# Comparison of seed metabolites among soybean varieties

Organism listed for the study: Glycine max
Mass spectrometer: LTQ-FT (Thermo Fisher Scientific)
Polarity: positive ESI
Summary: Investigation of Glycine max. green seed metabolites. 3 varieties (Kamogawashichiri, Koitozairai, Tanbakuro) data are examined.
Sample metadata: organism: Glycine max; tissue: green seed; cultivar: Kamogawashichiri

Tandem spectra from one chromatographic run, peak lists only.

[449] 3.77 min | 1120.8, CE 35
mz,intensity
1102.4,100
1085.9,15
1084.6,27
1045.3,11
1044.5,38
1043.5,11
739.5,9
666.5,31
665.5,30
571.0,7

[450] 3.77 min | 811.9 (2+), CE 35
mz,intensity
1165.6,11
1164.6,15
788.2,19
737.5,26
736.6,100
722.6,13
681.0,14
680.1,61
666.6,10
665.8,9

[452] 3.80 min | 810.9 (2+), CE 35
mz,intensity
1221.7,9
1165.6,12
1164.5,16
788.1,14
737.5,13
736.6,100
722.7,19
680.9,11
680.1,49
666.2,16

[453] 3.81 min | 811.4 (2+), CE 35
mz,intensity
1165.6,20
1164.6,33
1065.5,14
788.1,25
737.1,99
736.4,100
722.6,25
680.5,54
679.9,54
666.1,27

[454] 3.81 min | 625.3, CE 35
mz,intensity
608.4,41
607.3,100
594.4,6
593.4,10
414.4,14
413.3,64
411.3,4
396.4,8
395.3,18
381.3,5

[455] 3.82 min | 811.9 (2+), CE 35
mz,intensity
1165.6,14
1164.6,27
793.2,13
787.9,19
737.1,74
736.5,100
722.7,21
681.1,19
680.1,75
666.1,22

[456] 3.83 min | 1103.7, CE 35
mz,intensity
1084.7,18
1083.6,14
1044.6,35
1043.4,36
893.4,11
666.3,46
665.3,100
647.4,21
486.5,11
485.5,13

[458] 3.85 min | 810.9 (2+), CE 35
mz,intensity
1221.6,10
1165.6,11
1164.6,20
788.2,16
737.5,13
736.6,100
722.6,17
681.1,10
680.1,62
665.8,10

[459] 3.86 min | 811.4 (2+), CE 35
mz,intensity
1165.6,21
1164.6,35
788.6,17
787.9,17
737.1,100
736.4,90
722.4,14
681.0,24
680.1,84
666.1,26

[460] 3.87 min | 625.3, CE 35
mz,intensity
608.4,37
607.4,100
593.3,18
448.3,5
414.4,8
413.3,51
411.4,7
396.5,9
395.4,17
381.2,6

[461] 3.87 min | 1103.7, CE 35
mz,intensity
1083.7,20
1044.4,24
1043.4,30
667.4,10
666.3,39
665.3,100
648.3,10
647.4,20
486.2,14
485.3,17

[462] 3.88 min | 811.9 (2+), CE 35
mz,intensity
1221.7,8
1165.6,7
1164.7,17
788.2,14
737.6,17
736.6,100
723.1,8
681.1,10
680.4,24
679.8,26

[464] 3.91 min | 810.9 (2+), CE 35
mz,intensity
1221.6,12
1165.6,14
1164.6,20
788.1,21
737.4,22
736.6,100
722.6,18
681.1,12
680.1,63
666.1,18

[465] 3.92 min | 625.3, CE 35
mz,intensity
608.3,40
607.2,100
594.3,7
593.4,10
414.4,15
413.2,54
396.3,6
395.3,14
381.3,10
195.1,7

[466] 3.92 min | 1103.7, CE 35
mz,intensity
1084.7,13
1083.6,24
1044.4,14
1043.4,33
892.4,15
666.4,43
665.4,100
648.4,12
647.3,20
485.3,12

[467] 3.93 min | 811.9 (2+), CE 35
mz,intensity
1165.6,12
1164.6,15
1065.7,11
788.1,15
737.6,20
736.6,100
722.7,17
680.5,30
679.9,33
666.1,15

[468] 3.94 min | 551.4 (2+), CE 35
mz,intensity
988.5,23
859.4,16
780.5,12
779.4,36
778.3,89
632.5,11
495.0,12
390.0,12
324.3,100
210.2,13

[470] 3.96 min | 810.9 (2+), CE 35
mz,intensity
1221.6,9
1165.6,11
1164.6,19
788.6,11
737.6,21
736.7,100
722.5,9
681.2,12
680.1,62
666.1,16

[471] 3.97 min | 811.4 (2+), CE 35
mz,intensity
1165.6,12
1164.6,21
1065.5,10
788.2,19
737.5,28
736.6,100
723.2,9
681.1,15
680.1,59
666.1,15

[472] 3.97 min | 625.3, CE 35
mz,intensity
608.4,59
607.3,100
594.3,9
593.4,13
450.5,6
414.3,17
413.2,78
411.3,8
396.3,9
395.4,15

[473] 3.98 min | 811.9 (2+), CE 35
mz,intensity
1165.6,9
1164.6,15
1065.7,10
788.2,16
737.6,17
736.7,100
722.7,13
680.6,27
679.9,27
666.6,10

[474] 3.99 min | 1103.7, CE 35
mz,intensity
1084.7,14
1083.7,23
1044.5,18
1043.4,37
892.6,16
666.4,37
665.3,100
647.4,20
486.4,14
485.4,17

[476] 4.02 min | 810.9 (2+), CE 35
mz,intensity
1165.5,12
1164.6,17
1065.5,12
788.1,19
737.6,21
736.6,100
722.6,14
680.5,32
679.8,28
666.1,18

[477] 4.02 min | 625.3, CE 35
mz,intensity
608.3,26
607.4,100
594.3,7
593.3,11
414.3,13
413.3,52
411.4,7
395.4,18
381.3,10
195.1,8

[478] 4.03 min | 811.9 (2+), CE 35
mz,intensity
1221.7,8
1165.6,9
1164.6,17
793.6,10
788.2,16
737.7,22
736.6,100
722.8,12
680.1,49
666.1,15

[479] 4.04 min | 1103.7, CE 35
mz,intensity
1084.6,14
1083.6,17
1044.5,19
1043.4,36
892.4,18
667.4,11
666.4,33
665.3,100
647.3,21
607.4,12

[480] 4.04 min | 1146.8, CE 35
mz,intensity
1102.6,9
1101.6,100
1083.8,3
1043.6,4
665.2,9

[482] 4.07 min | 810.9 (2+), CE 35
mz,intensity
1221.6,13
1165.6,15
1164.6,29
788.1,15
737.1,58
736.4,100
722.7,23
681.1,18
680.1,72
666.1,21

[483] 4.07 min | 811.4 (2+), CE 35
mz,intensity
1165.6,15
1164.6,22
793.6,10
788.1,25
737.2,100
736.4,82
722.7,18
680.5,35
679.9,46
665.9,12

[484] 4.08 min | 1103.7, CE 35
mz,intensity
1084.8,9
1083.6,15
1045.6,8
1044.5,12
1043.5,33
666.4,36
665.4,100
647.4,21
486.3,9
485.3,10
